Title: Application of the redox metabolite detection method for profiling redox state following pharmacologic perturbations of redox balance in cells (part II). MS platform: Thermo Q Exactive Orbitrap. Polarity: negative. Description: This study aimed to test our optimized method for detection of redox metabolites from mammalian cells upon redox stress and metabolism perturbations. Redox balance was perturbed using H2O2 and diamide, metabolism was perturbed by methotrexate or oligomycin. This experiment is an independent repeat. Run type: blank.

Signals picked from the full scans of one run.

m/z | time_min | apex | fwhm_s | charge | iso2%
315.255 | 5.22 | 2.2e4 | 7 | - | -
316.141 | 5.22 | 2.0e4 | 11 | - | -
311.223 | 5.22 | 1.8e4 | 9 | - | -
252.091 | 5.22 | 1.5e4 | 7 | - | -
243.160 | 5.22 | 1.4e4 | 7 | - | -
188.093 | 5.26 | 3.5e4 | 59 | - | -
131.071 | 5.26 | 2.8e4 | 28 | - | -
136.040 | 5.26 | 2.4e4 | 11 | - | -
299.099 | 5.26 | 2.3e4 | 7 | - | -
93.018 | 5.26 | 2.2e4 | 24 | - | -
213.150 | 5.26 | 2.0e4 | 13 | - | -
125.097 | 5.26 | 1.8e4 | 11 | - | -
251.032 | 5.26 | 1.5e4 | 13 | - | -
251.148 | 5.26 | 1.5e4 | 13 | - | -
288.887 | 5.28 | 1.7e4 | 24 | - | -
172.106 | 5.29 | 3.1e4 | 22 | - | -
116.072 | 5.29 | 2.9e4 | 57 | - | -
209.091 | 5.29 | 2.6e4 | 11 | - | -
262.153 | 5.29 | 2.5e4 | 7 | - | -
264.908 | 5.29 | 2.2e4 | 17 | - | -
226.109 | 5.29 | 2.1e4 | 7 | - | -
158.082 | 5.29 | 1.9e4 | 13 | - | -
191.020 | 5.29 | 1.9e4 | 15 | - | -
142.051 | 5.29 | 1.8e4 | 9 | - | -
74.033 | 5.29 | 1.7e4 | 17 | - | -
433.950 | 5.29 | 1.6e4 | 9 | - | -
93.001 | 5.29 | 1.5e4 | 9 | - | -
105.960 | 5.33 | 2.8e4 | 15 | - | -
173.082 | 5.33 | 2.7e4 | 22 | - | -
132.057 | 5.33 | 2.1e4 | 13 | - | -
108.045 | 5.33 | 2.0e4 | 11 | - | -
226.181 | 5.33 | 1.7e4 | 17 | - | -
353.201 | 5.33 | 1.4e4 | 11 | - | -
201.113 | 5.37 | 3.4e4 | 13 | - | -
198.990 | 5.37 | 2.7e4 | 15 | - | -
189.077 | 5.37 | 2.5e4 | 63 | - | -
96.988 | 5.37 | 2.2e4 | 9 | - | -
506.833 | 5.37 | 1.9e4 | 22 | - | -
243.160 | 5.37 | 1.7e4 | 9 | - | -
295.228 | 5.40 | 3.2e4 | 4 | - | -
173.118 | 5.40 | 2.8e4 | 28 | - | -
249.171 | 5.40 | 2.4e4 | 13 | - | -
224.878 | 5.40 | 2.2e4 | 13 | - | -
156.057 | 5.40 | 2.0e4 | 11 | - | -
365.177 | 5.40 | 1.9e4 | 7 | - | -
395.091 | 5.40 | 1.6e4 | 13 | - | -
257.240 | 5.40 | 1.5e4 | 7 | - | -
113.024 | 5.44 | 3.5e4 | 22 | - | -
215.093 | 5.44 | 2.4e4 | 17 | - | -
94.005 | 5.44 | 2.0e4 | 13 | - | -
185.046 | 5.44 | 2.0e4 | 17 | - | -
151.077 | 5.44 | 1.9e4 | 11 | - | -
181.959 | 5.44 | 1.7e4 | 9 | - | -
158.082 | 5.44 | 1.5e4 | 9 | - | -
270.252 | 5.44 | 1.5e4 | 15 | - | -
141.938 | 5.48 | 2.9e4 | 20 | - | -
108.046 | 5.48 | 2.5e4 | 13 | - | -
127.040 | 5.48 | 2.3e4 | 22 | - | -
145.014 | 5.48 | 2.0e4 | 28 | - | -
377.143 | 5.48 | 1.8e4 | 7 | - | -
136.942 | 5.51 | 2.7e4 | 17 | - | -
153.042 | 5.51 | 2.3e4 | 11 | - | -
225.150 | 5.51 | 2.2e4 | 6 | - | -
149.010 | 5.51 | 2.1e4 | 9 | - | -
260.929 | 5.51 | 2.0e4 | 17 | - | -
332.891 | 5.51 | 2.0e4 | 9 | - | -
93.019 | 5.51 | 1.9e4 | 13 | - | -
247.931 | 5.51 | 1.9e4 | 9 | - | -
221.082 | 5.51 | 1.8e4 | 12 | - | -
167.108 | 5.51 | 1.7e4 | 15 | - | -
105.056 | 5.51 | 1.7e4 | 9 | - | -
336.869 | 5.51 | 1.6e4 | 13 | - | -
313.015 | 5.51 | 1.6e4 | 12 | - | -
96.009 | 5.55 | 3.4e4 | 92 | - | -
227.093 | 5.55 | 2.2e4 | 15 | - | -
206.163 | 5.55 | 2.0e4 | 22 | - | -
229.073 | 5.55 | 1.9e4 | 5 | - | -
328.169 | 5.55 | 1.8e4 | 11 | - | -
315.056 | 5.55 | 1.7e4 | 12 | - | -
113.036 | 5.55 | 1.6e4 | 9 | - | -
365.071 | 5.55 | 1.6e4 | 7 | - | -
223.077 | 5.55 | 1.6e4 | 8 | - | -
125.025 | 5.55 | 1.6e4 | 11 | - | -
464.992 | 5.55 | 1.6e4 | 19 | - | -
299.044 | 5.55 | 1.5e4 | 11 | - | -
72.993 | 5.58 | 3.4e4 | 74 | - | -
141.021 | 5.58 | 2.9e4 | 22 | - | -
129.039 | 5.58 | 2.7e4 | 55 | - | -
116.035 | 5.58 | 2.5e4 | 57 | - | -
155.072 | 5.58 | 2.4e4 | 13 | - | -
423.223 | 5.58 | 2.2e4 | 7 | - | -
164.036 | 5.58 | 2.2e4 | 17 | - | -
245.039 | 5.58 | 2.0e4 | 13 | - | -
293.195 | 5.58 | 1.9e4 | 7 | - | -
315.254 | 5.58 | 1.6e4 | 8 | - | -
243.160 | 5.58 | 1.5e4 | 4 | - | -
154.051 | 5.58 | 1.5e4 | 17 | - | -
229.936 | 5.58 | 1.5e4 | 9 | - | -
227.165 | 5.58 | 1.5e4 | 9 | - | -
88.040 | 5.62 | 3.0e4 | 50 | - | -
224.166 | 5.62 | 3.0e4 | 6 | - | -
136.052 | 5.62 | 2.7e4 | 17 | - | -
309.174 | 5.62 | 2.3e4 | 17 | - | -
239.129 | 5.62 | 2.1e4 | 31 | - | -
135.012 | 5.62 | 1.9e4 | 9 | - | -
135.057 | 5.62 | 1.6e4 | 11 | - | -
466.989 | 5.62 | 1.5e4 | 35 | - | -
198.990 | 5.66 | 2.4e4 | 31 | - | -
112.040 | 5.66 | 2.4e4 | 44 | - | -
121.041 | 5.66 | 2.3e4 | 24 | - | -
250.152 | 5.66 | 2.2e4 | 26 | - | -
227.093 | 5.66 | 1.9e4 | 11 | - | -
197.097 | 5.66 | 1.7e4 | 9 | - | -
82.030 | 5.69 | 3.0e4 | 57 | - | -
523.940 | 5.69 | 2.4e4 | 22 | - | -
134.036 | 5.69 | 2.1e4 | 11 | - | -
141.056 | 5.69 | 1.9e4 | 48 | - | -
490.302 | 5.69 | 1.6e4 | 9 | - | -
313.079 | 5.69 | 1.6e4 | 7 | - | -
201.113 | 5.73 | 3.2e4 | 149 | - | -
280.207 | 5.73 | 2.7e4 | 17 | - | -
273.076 | 5.73 | 2.3e4 | 5 | - | -
213.143 | 5.73 | 2.3e4 | 31 | - | -
125.036 | 5.73 | 2.0e4 | 11 | - | -
124.040 | 5.73 | 2.0e4 | 22 | - | -
373.982 | 5.73 | 2.0e4 | 17 | - | -
522.322 | 5.73 | 1.8e4 | 15 | - | -
264.037 | 5.73 | 1.5e4 | 7 | - | -
273.917 | 5.77 | 3.6e4 | 11 | - | -
201.077 | 5.77 | 3.3e4 | 20 | - | -
207.945 | 5.77 | 3.1e4 | 15 | - | -
251.032 | 5.77 | 2.9e4 | 8 | - | -
101.981 | 5.77 | 2.5e4 | 13 | - | -
313.910 | 5.77 | 2.4e4 | 9 | - | -
250.948 | 5.77 | 2.3e4 | 35 | - | -
254.076 | 5.77 | 2.1e4 | 20 | - | -
356.997 | 5.77 | 1.9e4 | 9 | - | -
225.150 | 5.77 | 1.5e4 | 11 | - | -
161.009 | 5.80 | 2.4e4 | 28 | - | -
185.046 | 5.80 | 1.8e4 | 13 | - | -
114.056 | 5.80 | 1.8e4 | 17 | - | -
243.088 | 5.80 | 1.7e4 | 6 | - | -
194.082 | 5.84 | 3.3e4 | 20 | - | -
173.118 | 5.84 | 2.7e4 | 33 | - | -
82.049 | 5.84 | 2.4e4 | 26 | - | -
105.989 | 5.84 | 1.8e4 | 33 | - | -
130.096 | 5.84 | 1.7e4 | 17 | - | -
146.000 | 5.84 | 1.6e4 | 11 | - | -
203.094 | 5.84 | 1.6e4 | 9 | - | -
403.265 | 5.84 | 1.5e4 | 15 | - | -
166.045 | 5.84 | 1.4e4 | 11 | - | -
260.929 | 5.86 | 2.1e4 | 13 | - | -
126.031 | 5.88 | 2.6e4 | 50 | - | -
135.056 | 5.88 | 2.0e4 | 13 | - | -
127.897 | 5.91 | 2.6e4 | 20 | - | -
88.040 | 5.91 | 2.0e4 | 37 | - | -
93.001 | 5.91 | 1.8e4 | 20 | - | -
295.138 | 5.91 | 1.6e4 | 20 | - | -
142.051 | 5.91 | 1.4e4 | 9 | - | -
166.016 | 5.95 | 3.6e4 | 83 | - | -
207.012 | 5.95 | 2.7e4 | 120 | - | -
201.077 | 5.95 | 2.6e4 | 15 | - | -
127.040 | 5.95 | 2.4e4 | 15 | - | -
94.005 | 5.95 | 2.2e4 | 20 | - | -
111.937 | 5.95 | 1.8e4 | 11 | - | -
236.174 | 5.95 | 1.7e4 | 22 | - | -
243.160 | 5.95 | 1.6e4 | 9 | - | -
381.204 | 5.95 | 1.6e4 | 24 | - | -
264.908 | 5.95 | 1.6e4 | 12 | - | -
262.153 | 5.95 | 1.5e4 | 33 | - | -
327.191 | 5.95 | 1.5e4 | 9 | - | -
431.031 | 5.95 | 1.5e4 | 7 | - | -
141.021 | 5.99 | 3.7e4 | 11 | - | -
114.020 | 5.99 | 3.2e4 | 57 | - | -
164.036 | 5.99 | 2.5e4 | 57 | - | -
191.020 | 5.99 | 2.2e4 | 50 | - | -
229.072 | 5.99 | 2.0e4 | 9 | - | -
144.067 | 5.99 | 1.8e4 | 13 | - | -
247.171 | 5.99 | 1.7e4 | 7 | - | -
401.291 | 5.99 | 1.6e4 | 14 | - | -
137.967 | 5.99 | 1.6e4 | 9 | - | -
378.874 | 5.99 | 1.5e4 | 20 | - | -
252.091 | 5.99 | 1.4e4 | 4 | - | -
111.045 | 6.02 | 3.5e4 | 46 | - | -
232.925 | 6.02 | 3.0e4 | 10 | - | -
145.014 | 6.02 | 2.3e4 | 24 | - | -
141.938 | 6.02 | 2.1e4 | 18 | - | -
145.087 | 6.02 | 2.0e4 | 39 | - | -
224.878 | 6.02 | 2.0e4 | 15 | - | -
373.982 | 6.02 | 2.0e4 | 9 | - | -
134.036 | 6.02 | 1.8e4 | 18 | - | -
123.009 | 6.02 | 1.8e4 | 15 | - | -
158.944 | 6.02 | 1.7e4 | 11 | - | -
398.862 | 6.02 | 1.6e4 | 11 | - | -
213.078 | 6.02 | 1.5e4 | 15 | - | -
173.082 | 6.06 | 3.1e4 | 33 | - | -
140.072 | 6.06 | 2.4e4 | 31 | - | -
523.940 | 6.06 | 2.3e4 | 8 | - | -
162.067 | 6.06 | 2.3e4 | 13 | - | -
125.061 | 6.06 | 2.2e4 | 50 | - | -
158.072 | 6.06 | 1.9e4 | 15 | - | -
197.082 | 6.06 | 1.5e4 | 11 | - | -
120.972 | 6.06 | 1.5e4 | 15 | - | -
194.082 | 6.09 | 2.8e4 | 48 | - | -
225.161 | 6.09 | 1.8e4 | 18 | - | -
152.072 | 6.09 | 1.5e4 | 13 | - | -
524.830 | 6.09 | 1.4e4 | 15 | - | -
321.108 | 6.09 | 1.4e4 | 15 | - | -
589.913 | 6.11 | 1.8e4 | 33 | - | -
92.025 | 6.13 | 2.4e4 | 28 | - | -
265.164 | 6.13 | 2.3e4 | 20 | - | -
299.099 | 6.13 | 2.0e4 | 11 | - | -
311.223 | 6.13 | 1.8e4 | 20 | - | -
243.088 | 6.13 | 1.7e4 | 8 | - | -
280.236 | 6.13 | 1.7e4 | 26 | - | -
409.167 | 6.13 | 1.6e4 | 7 | - | -
282.911 | 6.13 | 1.5e4 | 26 | - | -
464.992 | 6.17 | 2.1e4 | 14 | - | -
117.929 | 6.17 | 1.9e4 | 24 | - | -
458.859 | 6.17 | 1.7e4 | 11 | - | -
125.024 | 6.17 | 1.7e4 | 18 | - | -
264.908 | 6.17 | 1.5e4 | 11 | - | -
143.035 | 6.20 | 2.1e4 | 18 | - | -
298.047 | 6.20 | 2.0e4 | 11 | - | -
377.143 | 6.20 | 2.0e4 | 7 | - | -
148.052 | 6.20 | 1.8e4 | 22 | - | -
221.082 | 6.20 | 1.6e4 | 12 | - | -
316.141 | 6.20 | 1.5e4 | 9 | - | -
198.990 | 6.24 | 2.4e4 | 18 | - | -
153.092 | 6.24 | 2.3e4 | 15 | - | -
121.041 | 6.24 | 2.3e4 | 37 | - | -
111.938 | 6.24 | 2.0e4 | 13 | - | -
194.940 | 6.24 | 1.9e4 | 11 | - | -
254.919 | 6.24 | 1.5e4 | 11 | - | -
96.989 | 6.24 | 1.4e4 | 11 | - | -
107.934 | 6.28 | 3.7e4 | 155 | - | -
116.072 | 6.28 | 2.9e4 | 26 | - | -
154.015 | 6.28 | 2.8e4 | 46 | - | -
133.945 | 6.28 | 2.6e4 | 26 | - | -
76.991 | 6.28 | 2.5e4 | 9 | - | -
112.040 | 6.28 | 2.4e4 | 28 | - | -
136.052 | 6.28 | 2.1e4 | 11 | - | -
139.077 | 6.28 | 2.1e4 | 9 | - | -
242.221 | 6.28 | 2.1e4 | 31 | - | -
183.139 | 6.28 | 2.0e4 | 18 | - | -
299.099 | 6.28 | 1.9e4 | 7 | - | -
119.050 | 6.28 | 1.8e4 | 13 | - | -
96.985 | 6.28 | 1.8e4 | 20 | - | -
262.145 | 6.28 | 1.6e4 | 28 | - | -
241.108 | 6.28 | 1.5e4 | 7 | - | -
142.051 | 6.28 | 1.5e4 | 9 | - | -
352.004 | 6.28 | 1.4e4 | 13 | - | -
243.124 | 6.28 | 1.4e4 | 13 | - | -
327.985 | 6.30 | 2.0e4 | 33 | - | -
209.091 | 6.31 | 2.4e4 | 28 | - | -
223.077 | 6.31 | 2.3e4 | 23 | - | -
126.020 | 6.31 | 2.3e4 | 26 | - | -
167.108 | 6.31 | 2.0e4 | 11 | - | -
141.056 | 6.31 | 2.0e4 | 9 | - | -
332.890 | 6.31 | 1.9e4 | 33 | - | -
215.057 | 6.31 | 1.7e4 | 13 | - | -
483.948 | 6.35 | 3.4e4 | 70 | - | -
212.002 | 6.35 | 2.9e4 | 22 | - | -
127.040 | 6.35 | 2.4e4 | 22 | - | -
295.138 | 6.35 | 2.0e4 | 13 | - | -
393.957 | 6.35 | 2.0e4 | 13 | - | -
244.986 | 6.35 | 1.8e4 | 12 | - | -
440.008 | 6.35 | 1.8e4 | 20 | - | -
158.944 | 6.35 | 1.7e4 | 13 | - | -
93.019 | 6.35 | 1.7e4 | 11 | - | -
252.091 | 6.35 | 1.5e4 | 7 | - | -
172.106 | 6.39 | 2.6e4 | 13 | - | -
123.056 | 6.39 | 2.4e4 | 46 | - | -
116.035 | 6.39 | 2.4e4 | 44 | - | -
215.129 | 6.39 | 2.3e4 | 15 | - | -
114.056 | 6.39 | 2.0e4 | 20 | - | -
138.944 | 6.39 | 1.8e4 | 22 | - | -
316.141 | 6.39 | 1.7e4 | 4 | - | -
239.202 | 6.39 | 1.6e4 | 4 | - | -
225.186 | 6.42 | 2.4e4 | 25 | - | -
151.051 | 6.42 | 2.4e4 | 11 | - | -
314.886 | 6.42 | 1.8e4 | 4 | - | -
313.239 | 6.42 | 1.6e4 | 9 | - | -
135.020 | 6.42 | 1.5e4 | 9 | - | -
181.959 | 6.46 | 2.4e4 | 33 | - | -
173.046 | 6.46 | 2.2e4 | 42 | - | -
251.165 | 6.46 | 2.0e4 | 9 | - | -
224.948 | 6.46 | 2.0e4 | 17 | - | -
426.861 | 6.46 | 2.0e4 | 31 | - | -
373.982 | 6.46 | 1.8e4 | 7 | - | -
226.109 | 6.46 | 1.6e4 | 7 | - | -
306.898 | 6.50 | 2.1e4 | 18 | - | -
221.182 | 6.50 | 2.0e4 | 35 | - | -
227.093 | 6.50 | 2.0e4 | 7 | - | -
166.062 | 6.50 | 2.0e4 | 11 | - | -
132.930 | 6.50 | 1.8e4 | 11 | - | -
241.108 | 6.50 | 1.7e4 | 9 | - | -
433.949 | 6.50 | 1.5e4 | 9 | - | -
86.025 | 6.53 | 3.1e4 | 24 | - | -
103.040 | 6.53 | 2.9e4 | 68 | - | -
172.970 | 6.53 | 2.3e4 | 20 | - | -
234.150 | 6.53 | 2.2e4 | 24 | - | -
133.066 | 6.53 | 2.1e4 | 9 | - | -
93.001 | 6.53 | 2.0e4 | 28 | - | -
125.036 | 6.53 | 1.9e4 | 11 | - | -
134.036 | 6.53 | 1.7e4 | 15 | - | -
154.943 | 6.53 | 1.7e4 | 9 | - | -
137.967 | 6.53 | 1.5e4 | 15 | - | -
145.124 | 6.57 | 3.2e4 | 171 | - | -
207.103 | 6.57 | 3.1e4 | 81 | - | -
132.868 | 6.57 | 2.6e4 | 13 | - | -
74.996 | 6.57 | 2.2e4 | 26 | - | -
149.010 | 6.57 | 1.9e4 | 13 | - | -
239.129 | 6.57 | 1.6e4 | 7 | - | -
243.160 | 6.57 | 1.6e4 | 15 | - | -
376.861 | 6.57 | 1.5e4 | 17 | - | -
76.991 | 6.61 | 2.9e4 | 20 | - | -
172.106 | 6.61 | 2.4e4 | 11 | - | -
156.067 | 6.61 | 2.1e4 | 17 | - | -
337.331 | 6.61 | 1.5e4 | 13 | - | -
373.982 | 6.61 | 1.4e4 | 4 | - | -
173.118 | 6.64 | 3.2e4 | 15 | - | -
80.012 | 6.64 | 2.7e4 | 42 | - | -
96.009 | 6.64 | 2.6e4 | 52 | - | -
134.865 | 6.64 | 2.4e4 | 13 | - | -
107.025 | 6.64 | 2.1e4 | 22 | - | -
412.850 | 6.64 | 1.9e4 | 11 | - | -
506.832 | 6.64 | 1.7e4 | 35 | - | -
298.047 | 6.64 | 1.7e4 | 7 | - | -
97.041 | 6.64 | 1.5e4 | 9 | - | -
226.994 | 6.68 | 2.2e4 | 4 | - | -
116.072 | 6.68 | 2.2e4 | 13 | - | -
269.212 | 6.68 | 2.2e4 | 7 | - | -
126.020 | 6.68 | 2.2e4 | 20 | - | -
213.143 | 6.68 | 2.1e4 | 37 | - | -
93.019 | 6.68 | 2.1e4 | 11 | - | -
406.903 | 6.68 | 2.0e4 | 7 | - | -
226.109 | 6.68 | 1.8e4 | 11 | - | -
141.056 | 6.68 | 1.8e4 | 15 | - | -
212.075 | 6.68 | 1.7e4 | 17 | - | -
259.106 | 6.68 | 1.5e4 | 13 | - | -
238.889 | 6.68 | 1.4e4 | 11 | - | -
240.144 | 6.71 | 1.9e4 | 13 | - | -
152.072 | 6.71 | 1.8e4 | 37 | - | -
197.155 | 6.71 | 1.7e4 | 9 | - | -
315.056 | 6.71 | 1.5e4 | 9 | - | -
127.040 | 6.75 | 2.2e4 | 70 | - | -
316.141 | 6.75 | 1.6e4 | 7 | - | -
229.109 | 6.75 | 1.5e4 | 9 | - | -
125.061 | 6.79 | 2.3e4 | 15 | - | -
158.073 | 6.79 | 2.2e4 | 11 | - | -
226.926 | 6.79 | 1.9e4 | 9 | - | -
158.944 | 6.79 | 1.7e4 | 17 | - | -
93.019 | 6.79 | 1.6e4 | 9 | - | -
344.854 | 6.79 | 1.6e4 | 11 | - | -
426.861 | 6.79 | 1.5e4 | 11 | - | -
154.015 | 6.82 | 3.0e4 | 61 | - | -
245.039 | 6.82 | 2.7e4 | 5 | - | -
140.072 | 6.82 | 2.4e4 | 83 | - | -
151.051 | 6.82 | 2.2e4 | 18 | - | -
309.174 | 6.82 | 2.2e4 | 11 | - | -
74.033 | 6.82 | 2.2e4 | 20 | - | -
264.037 | 6.82 | 2.1e4 | 7 | - | -
158.976 | 6.82 | 2.0e4 | 13 | - | -
227.093 | 6.82 | 2.0e4 | 17 | - | -
306.986 | 6.82 | 1.9e4 | 9 | - | -
423.222 | 6.82 | 1.5e4 | 22 | - | -
153.092 | 6.86 | 2.4e4 | 42 | - | -
148.962 | 6.86 | 2.2e4 | 20 | - | -
141.967 | 6.86 | 1.9e4 | 9 | - | -
226.181 | 6.86 | 1.7e4 | 13 | - | -
589.913 | 6.86 | 1.6e4 | 15 | - | -
141.021 | 6.90 | 2.5e4 | 17 | - | -
124.040 | 6.90 | 2.4e4 | 26 | - | -
168.030 | 6.90 | 1.9e4 | 22 | - | -
105.056 | 6.90 | 1.8e4 | 13 | - | -
252.091 | 6.90 | 1.7e4 | 9 | - | -
229.936 | 6.90 | 1.5e4 | 8 | - | -
225.161 | 6.90 | 1.5e4 | 20 | - | -
199.098 | 6.93 | 3.6e4 | 118 | - | -
166.016 | 6.93 | 3.0e4 | 94 | - | -
105.989 | 6.93 | 2.9e4 | 11 | - | -
116.035 | 6.93 | 2.4e4 | 15 | - | -
172.977 | 6.93 | 2.3e4 | 11 | - | -
164.036 | 6.93 | 2.1e4 | 9 | - | -
134.865 | 6.93 | 2.0e4 | 9 | - | -
93.019 | 6.93 | 1.9e4 | 11 | - | -
134.036 | 6.93 | 1.9e4 | 11 | - | -
239.129 | 6.93 | 1.8e4 | 18 | - | -
125.097 | 6.93 | 1.8e4 | 17 | - | -
232.925 | 6.93 | 1.4e4 | 16 | - | -
196.025 | 6.97 | 2.4e4 | 9 | - | -
88.040 | 6.97 | 2.0e4 | 28 | - | -
328.169 | 6.97 | 1.8e4 | 37 | - | -
93.001 | 6.97 | 1.7e4 | 11 | - | -
90.010 | 6.97 | 1.7e4 | 11 | - | -
167.024 | 6.97 | 1.6e4 | 20 | - | -
72.993 | 7.01 | 2.8e4 | 57 | - | -
249.171 | 7.01 | 2.2e4 | 47 | - | -
300.894 | 7.01 | 2.0e4 | 4 | - | -
